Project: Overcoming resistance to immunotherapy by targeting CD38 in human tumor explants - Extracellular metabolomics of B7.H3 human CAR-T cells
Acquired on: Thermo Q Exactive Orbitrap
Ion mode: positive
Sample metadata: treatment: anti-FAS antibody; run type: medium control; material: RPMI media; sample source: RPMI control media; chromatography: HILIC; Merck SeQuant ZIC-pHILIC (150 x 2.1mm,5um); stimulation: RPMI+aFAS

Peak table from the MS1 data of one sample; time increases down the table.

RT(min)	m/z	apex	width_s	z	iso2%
12.21	248.022	3.0e5	8	-	-
12.23	244.024	4.1e5	15	1	15
12.25	353.998	5.7e5	11	1	14
12.27	274.092	1.2e6	35	-	-
12.27	297.057	1.0e6	15	1	14
12.27	274.041	4.0e5	14	1	16
12.27	312.971	3.3e5	11	1	18
12.29	256.030	1.0e6	13	1	15
12.29	142.939	8.2e5	21	-	-
12.35	215.016	7.4e5	9	1	-
12.39	164.921	3.0e5	14	-	-
12.45	191.139	8.5e5	13	1	-
12.45	116.067	3.9e5	5	-	-
12.47	155.079	6.2e5	15	-	-
12.49	163.108	5.1e5	16	-	-
12.49	157.097	2.6e5	24	-	-
12.50	315.153	1.4e6	15	1	-
12.50	400.090	7.4e5	12	1	-
12.50	134.094	4.5e5	15	-	-
12.52	70.065	2.7e6	16	1	-
12.52	177.087	4.3e5	16	-	-
12.52	344.185	3.1e5	13	-	-
12.52	196.093	2.9e5	14	-	-
12.52	117.068	2.9e5	15	-	-
12.54	114.092	1.0e6	8	-	-
12.54	177.061	8.6e5	13	1	-
12.54	133.093	5.5e5	9	-	-
12.56	133.093	4.9e5	5	-	-
12.56	116.067	4.7e5	6	-	-
12.56	116.075	4.3e5	18	1	27
12.56	133.102	3.5e5	14	-	-
12.58	132.066	1.4e6	89	-	-
12.62	189.135	1.0e6	21	1	-
12.62	319.077	3.2e5	12	-	-
12.64	156.077	2.3e6	20	-	-
12.74	114.092	1.2e6	12	-	-
12.74	289.151	3.1e5	33	-	-
12.80	144.102	5.1e5	18	-	-
12.82	156.077	2.9e6	11	-	-
12.82	130.087	2.6e6	15	1	-
12.82	142.948	2.7e5	59	-	-
12.88	398.074	3.8e5	20	1	-
12.94	446.095	6.3e5	13	1	-
12.94	203.151	6.2e5	19	1	-
12.96	428.085	5.0e5	25	1	-
12.96	309.079	4.5e5	13	-	-
13.02	144.982	4.0e5	62	-	-
13.08	319.161	1.3e6	28	1	-
13.16	128.954	6.4e5	46	-	-
13.16	309.129	3.9e5	5	-	-
13.16	261.121	3.5e5	51	-	-
13.21	130.086	2.5e6	5	-	-
13.23	118.086	3.1e6	46	-	-
13.23	104.071	1.8e6	44	1	-
13.23	114.092	1.6e6	39	-	-
13.23	145.061	1.5e6	21	-	-
13.23	290.124	1.2e6	72	-	-
13.27	109.101	3.2e5	101	-	-
13.29	325.161	9.0e5	16	-	-
13.29	487.214	6.3e5	16	1	-
13.29	133.105	4.3e5	58	-	-
13.31	131.090	2.0e6	5	-	-
13.39	337.172	2.2e6	82	1	-
13.39	132.077	1.0e6	5	-	-
13.39	234.077	1.0e6	75	-	-
13.39	178.090	1.0e6	20	-	-
13.39	189.135	9.8e5	15	-	-
13.39	263.146	7.6e5	79	-	-
13.39	158.154	6.5e5	294	-	-
13.39	165.088	4.2e5	67	-	-
13.39	272.113	4.1e5	80	-	-
13.39	168.139	3.5e5	93	-	-
13.39	155.107	3.4e5	64	-	-
13.39	231.069	2.7e5	14	-	-
13.39	292.643	2.7e5	76	-	-
13.39	225.090	2.6e5	13	-	-
13.39	173.137	2.6e5	82	-	-
13.41	130.080	8.0e5	15	-	-
13.41	152.047	4.5e5	88	-	-
13.41	209.075	2.9e5	12	-	-
13.41	912.933	2.6e5	9	-	-
13.43	110.071	4.1e5	75	-	-
13.43	207.051	2.9e5	21	-	-
13.45	582.274	6.4e5	43	-	-
13.45	130.079	4.0e5	6	-	-
13.45	147.132	2.9e5	17	-	-
13.47	147.105	7.8e5	16	-	-
13.47	147.160	6.5e5	7	-	-
13.47	194.085	5.4e5	34	-	-
13.47	912.666	5.3e5	7	-	-
13.47	147.123	4.2e5	19	-	-
13.47	130.126	3.7e5	15	-	-
13.47	111.092	2.7e5	21	-	-
13.49	147.107	2.2e6	20	-	-
13.49	315.188	6.5e5	20	1	-
13.49	147.093	3.2e5	7	-	-
13.49	407.189	2.6e5	33	-	-
13.49	853.746	2.6e5	12	-	-
13.51	169.095	2.1e6	19	-	-
13.51	147.103	3.9e5	20	-	-
13.51	130.046	3.5e5	14	-	-
13.53	112.076	7.8e5	20	-	-
13.53	293.218	7.1e5	14	-	-
13.53	912.866	4.2e5	5	-	-
13.53	102.091	3.3e5	19	-	-
13.55	901.933	3.5e5	5	-	-
13.55	845.313	2.8e5	5	-	-
13.57	191.103	9.6e5	20	-	-
13.57	90.095	4.2e5	15	-	-
13.57	600.284	3.7e5	35	1	-
13.57	413.164	2.8e5	17	-	-
13.59	191.077	2.9e6	23	-	-
13.59	147.108	2.0e6	16	-	-
13.59	130.082	9.4e5	10	-	-
13.59	359.164	9.1e5	19	-	-
13.59	154.124	7.0e5	17	-	-
13.59	147.065	6.1e5	15	-	-
13.59	143.040	6.0e5	89	-	-
13.59	131.084	5.6e5	16	-	-
13.59	99.092	4.7e5	16	-	-
13.59	101.107	4.2e5	17	-	-
13.59	136.100	3.3e5	16	-	-
13.59	100.076	2.9e5	29	-	-
13.59	901.666	2.7e5	8	-	-
13.60	148.110	2.3e6	20	1	-
13.60	130.050	9.1e5	15	-	-
13.60	359.204	5.5e5	19	-	-
13.60	210.109	4.4e5	26	-	-
13.62	118.086	3.2e6	9	-	-
13.62	251.135	3.3e5	24	-	-
13.62	901.600	2.7e5	13	-	-
13.66	910.062	3.0e5	7	-	-
13.70	233.125	7.6e5	11	-	-
13.72	114.091	1.3e6	21	-	-
13.78	123.040	2.2e6	233	-	-
13.78	70.065	8.6e5	7	-	-
13.78	128.954	3.6e5	14	-	-
13.82	145.108	3.6e5	5	-	-
13.84	235.057	4.1e5	6	-	-
13.84	415.176	3.3e5	6	-	-
13.86	82.014	3.2e5	14	-	-
13.86	253.096	3.2e5	15	-	-
13.88	175.056	1.9e6	10	-	-
13.90	567.307	5.7e5	13	-	-
13.91	175.089	9.2e5	18	-	-
13.93	545.326	2.1e6	22	1	-
13.93	368.196	4.5e5	21	-	-
13.93	175.086	4.5e5	9	-	-
13.93	174.866	3.2e5	10	-	-
13.95	175.134	1.7e6	20	-	-
13.95	73.063	6.4e5	12	-	-
13.95	194.118	6.1e5	99	-	-
13.95	720.437	5.3e5	15	-	-
13.97	175.182	3.1e6	8	-	-
13.97	175.107	2.6e6	16	-	-
13.97	175.146	1.3e6	25	-	-
13.97	893.545	6.3e5	10	-	-
13.97	127.087	3.3e5	20	-	-
13.99	131.129	9.7e5	31	-	-
13.99	175.098	8.9e5	15	-	-
13.99	220.112	7.4e5	14	-	-
13.99	129.114	5.6e5	22	-	-
13.99	842.442	3.9e5	6	-	-
13.99	98.060	2.8e5	17	-	-
14.03	114.103	2.0e6	27	-	-
14.03	359.239	6.3e5	22	-	-
14.03	371.201	5.5e5	28	-	-
14.05	157.109	2.8e6	25	-	-
14.05	871.564	1.0e6	14	1	-
14.05	74.024	7.5e5	15	-	-
14.05	213.075	6.9e5	32	-	-
14.09	175.132	2.9e6	24	-	-
14.09	159.096	1.1e6	27	-	-
14.09	104.107	7.6e5	5	-	-
14.09	73.063	6.3e5	8	-	-
14.09	128.082	4.0e5	28	-	-
14.09	235.098	3.3e5	21	-	-
14.11	175.144	1.6e6	9	-	-
14.11	177.119	1.3e6	23	-	-
14.11	131.101	1.0e6	25	-	-
14.11	187.225	8.4e5	313	-	-
14.11	198.105	5.9e5	29	-	-
14.11	100.076	2.7e5	8	-	-
14.13	145.109	2.4e6	27	-	-
14.13	146.093	8.9e5	23	-	-
14.13	87.079	4.9e5	21	-	-
14.13	489.808	2.9e5	14	-	-
14.13	72.081	2.8e5	37	-	-
14.14	179.091	8.5e5	33	-	-
14.14	351.236	5.6e5	20	-	-
14.14	387.187	5.0e5	16	-	-
14.14	166.087	3.0e5	166	-	-
14.14	112.112	2.9e5	18	-	-
14.16	175.182	2.6e6	10	-	-
14.16	719.437	1.4e6	21	-	-
14.16	175.138	1.1e6	24	-	-
14.16	238.115	9.4e5	33	-	-
14.16	184.124	8.2e5	20	-	-
14.16	292.198	6.8e5	18	-	-
14.16	116.082	2.9e5	36	-	-
14.18	741.416	3.7e5	8	-	-
14.20	112.087	2.7e6	189	-	-
14.20	175.059	1.5e6	5	-	-
14.20	175.102	1.1e6	24	-	-
14.20	173.104	5.3e5	20	-	-
14.22	113.071	3.5e5	39	-	-
14.24	175.082	2.6e5	8	-	-
14.26	393.195	9.7e5	13	-	-
14.28	235.057	3.5e5	12	-	-
14.28	237.081	3.1e5	14	-	-
14.30	219.083	1.6e6	16	1	-
14.30	199.108	2.8e5	136	-	-
14.32	415.177	3.5e5	10	-	-
14.34	166.098	4.1e5	190	-	-
14.34	175.147	2.9e5	12	-	-
14.38	156.077	1.1e6	12	-	-
14.38	253.096	4.5e5	33	-	-
14.49	144.113	5.2e5	19	-	-
14.51	116.071	2.8e6	27	-	-
14.51	190.132	3.2e5	20	-	-
14.53	392.288	3.8e5	477	-	-
14.69	235.093	6.4e5	24	-	-
14.71	124.041	2.6e5	187	-	-
14.73	175.113	8.6e5	22	-	-
14.75	147.077	1.6e6	99	1	-
14.77	337.172	8.4e5	172	-	-
14.77	198.113	2.6e5	189	-	-
14.81	104.071	1.9e6	34	-	-
14.85	125.038	3.5e5	195	-	-
14.92	116.071	1.7e6	104	-	-
14.92	152.047	7.1e5	187	-	-
14.94	104.071	2.3e6	19	-	-
14.94	110.071	4.0e5	173	-	-
14.94	180.087	2.8e5	190	-	-
15.00	102.055	3.0e5	194	-	-
15.12	114.092	2.1e6	182	-	-
15.14	130.159	2.5e6	72	1	-
15.14	272.113	5.6e5	181	-	-
15.22	171.149	3.3e5	190	-	-
15.28	104.071	2.8e6	121	-	-
15.28	202.180	5.7e5	200	-	-
15.28	118.065	3.3e5	174	-	-
15.28	74.071	3.1e5	28	-	-
15.32	170.081	3.1e5	187	-	-
15.38	284.197	3.6e5	155	1	-
15.38	166.071	2.7e5	123	-	-
15.40	144.138	3.0e5	181	-	-
15.40	175.128	2.8e5	6	-	-
15.42	170.118	3.3e5	179	-	-
15.44	228.196	8.5e5	186	-	-
15.44	119.082	4.4e5	35	-	-
15.44	187.144	3.5e5	178	-	-
15.46	257.933	9.8e5	19	-	-
15.46	190.108	9.0e5	167	-	-
15.46	262.888	3.9e5	20	-	-
15.48	130.050	1.3e6	144	-	-
15.48	309.129	2.8e5	5	-	-
15.63	175.127	2.7e5	34	-	-
15.67	194.118	5.9e5	191	-	-
15.67	144.982	4.6e5	188	-	-
15.69	141.051	3.6e5	188	-	-
15.91	367.183	1.5e6	66	-	-
15.91	133.105	5.5e5	178	-	-
15.97	156.077	3.0e6	33	-	-
15.97	173.137	2.7e5	180	-	-
15.99	116.082	5.7e5	36	-	-
15.99	142.123	3.0e5	193	-	-
15.99	322.910	2.6e5	171	-	-
16.03	168.139	6.0e5	180	-	-
16.03	172.116	3.3e5	189	-	-
16.07	146.154	3.6e5	205	-	-
16.29	151.601	1.1e6	25	2	-
16.42	176.103	3.4e5	26	-	-
16.42	197.017	2.6e5	165	-	-
16.48	172.133	2.7e6	187	-	-
16.48	239.139	1.5e6	186	-	-
16.48	119.090	3.6e5	194	-	-
16.48	241.155	3.2e5	186	-	-
16.60	194.085	4.3e5	190	-	-
16.62	109.101	5.0e5	189	-	-
16.88	128.071	2.8e6	40	-	-
16.88	130.159	2.5e6	97	-	-
16.88	88.076	1.3e6	189	-	-
16.88	163.072	1.2e6	23	1	-
16.88	74.097	8.8e5	192	-	-
16.90	155.107	3.8e5	185	-	-
16.92	128.954	2.4e6	42	-	-
16.92	176.092	8.5e5	166	1	-
16.92	261.121	3.3e5	141	-	-
16.94	156.077	2.8e6	27	-	-
17.06	130.159	2.3e6	24	-	-
17.14	290.124	2.6e6	160	1	-
17.14	143.040	9.1e5	168	-	-
17.14	374.904	3.3e5	89	-	-
17.16	128.954	2.9e6	12	-	-
17.16	128.107	4.4e5	185	-	-
17.24	292.142	9.0e5	196	2	-
17.28	300.645	1.4e6	200	2	-
17.32	544.247	9.0e5	20	-	-
17.32	135.077	6.0e5	13	-	-
17.36	124.087	2.6e6	5	-	-
17.36	98.071	6.1e5	9	-	-
17.41	130.958	3.6e5	4	-	-
17.43	263.146	3.0e6	19	1	-
17.43	194.115	1.4e6	10	1	-
17.43	250.178	3.0e5	18	-	-
17.45	144.928	7.3e5	18	-	-
17.47	582.273	3.1e6	22	1	5
17.47	130.958	2.1e6	5	-	-
17.47	526.237	1.3e6	13	1	-
17.47	140.972	5.7e5	12	-	-
17.47	250.892	4.1e5	8	-	-
17.49	180.964	5.6e5	12	-	-
17.51	212.033	6.0e5	33	-	-
17.51	226.937	3.4e5	13	-	-
17.53	290.884	3.3e5	8	-	-
17.53	292.908	2.7e5	11	-	-
17.53	286.928	2.6e5	10	-	-
17.55	234.077	1.5e6	40	-	-
17.55	128.939	4.6e5	17	-	-
17.57	128.944	7.2e5	31	-	-
17.57	226.905	2.6e5	14	-	-
17.61	128.962	1.4e6	26	-	-
17.61	128.937	6.6e5	11	-	-
17.61	292.877	3.9e5	28	-	-
17.61	128.931	3.5e5	25	-	-
17.63	550.839	7.4e5	7	-	-
17.63	865.286	6.7e5	17	-	-
17.63	792.295	4.0e5	18	-	-
17.64	780.803	2.4e6	19	-	-
17.64	875.776	1.9e6	15	-	-
17.64	623.829	1.1e6	19	-	-
17.64	488.844	1.1e6	21	-	-
17.64	823.797	9.1e5	19	-	-
17.64	907.780	7.8e5	24	-	-
17.64	594.806	6.9e5	22	-	-
17.64	504.850	6.3e5	16	-	-
17.64	885.797	5.8e5	25	-	-
17.64	527.888	5.4e5	28	-	-
17.64	442.902	5.3e5	25	-	-
17.64	854.296	4.9e5	19	-	-
17.64	572.806	4.3e5	8	-	-
17.64	381.904	3.9e5	25	-	-
17.66	242.284	1.7e6	27	-	-
17.66	274.936	1.3e6	31	-	-
17.66	842.803	1.2e6	15	-	-
17.66	910.723	1.0e6	22	-	-
17.66	465.887	8.2e5	19	-	-
17.66	659.779	8.0e5	19	-	-
17.66	128.942	5.1e5	22	-	-
17.66	731.755	4.3e5	9	-	-
17.66	559.857	2.7e5	6	-	-
17.68	826.740	2.8e6	23	-	-
17.68	105.042	2.5e6	24	-	-
17.68	895.786	1.3e6	18	-	-
17.68	274.923	1.1e6	30	-	-
17.68	128.946	1.1e6	22	-	-
17.68	667.793	9.5e5	21	-	-
17.68	561.829	8.2e5	22	-	-
17.68	104.008	7.1e5	16	-	-
17.68	128.971	5.5e5	15	-	-
17.68	128.964	5.2e5	21	-	-
17.70	128.947	2.3e6	22	-	-
17.70	778.830	2.1e6	25	-	-
17.70	811.803	1.8e6	22	-	-
17.70	864.786	1.8e6	21	-	-
17.70	833.786	1.7e6	18	1	-
17.70	950.739	9.5e5	22	-	-
17.70	793.766	7.2e5	23	-	-
17.70	959.757	7.1e5	18	-	-
17.70	510.852	6.8e5	24	-	-
17.70	583.811	6.6e5	16	-	-
17.70	939.749	5.4e5	21	-	-
17.70	834.287	5.2e5	15	2	-
17.70	856.268	4.8e5	14	-	-
17.70	234.822	4.4e5	29	-	-
17.70	896.286	3.5e5	10	-	-
17.70	91.421	3.2e5	21	-	-
17.70	70.753	3.2e5	23	-	-
17.70	802.818	3.0e5	17	-	-
17.72	665.821	1.9e6	21	-	-
17.72	464.859	1.7e6	23	-	-
17.72	707.812	1.6e6	18	-	-
17.72	696.821	1.5e6	21	-	-
17.72	634.820	1.3e6	16	-	-
17.72	990.759	1.2e6	16	-	-
17.72	866.759	1.1e6	15	-	-
17.72	581.839	1.1e6	21	-	-
17.72	687.802	1.1e6	19	-	-
17.72	917.768	1.1e6	19	-	-
17.72	740.785	1.0e6	8	-	-
17.72	897.757	1.0e6	7	-	-
17.72	656.802	1.0e6	16	-	-
17.72	678.771	7.7e5	24	-	-
17.72	824.766	7.4e5	18	-	-
17.72	711.756	5.9e5	25	-	-
17.72	616.815	5.9e5	19	-	-
17.72	660.780	5.3e5	23	-	-
17.72	908.748	5.0e5	22	-	-
17.72	837.724	4.8e5	10	-	-
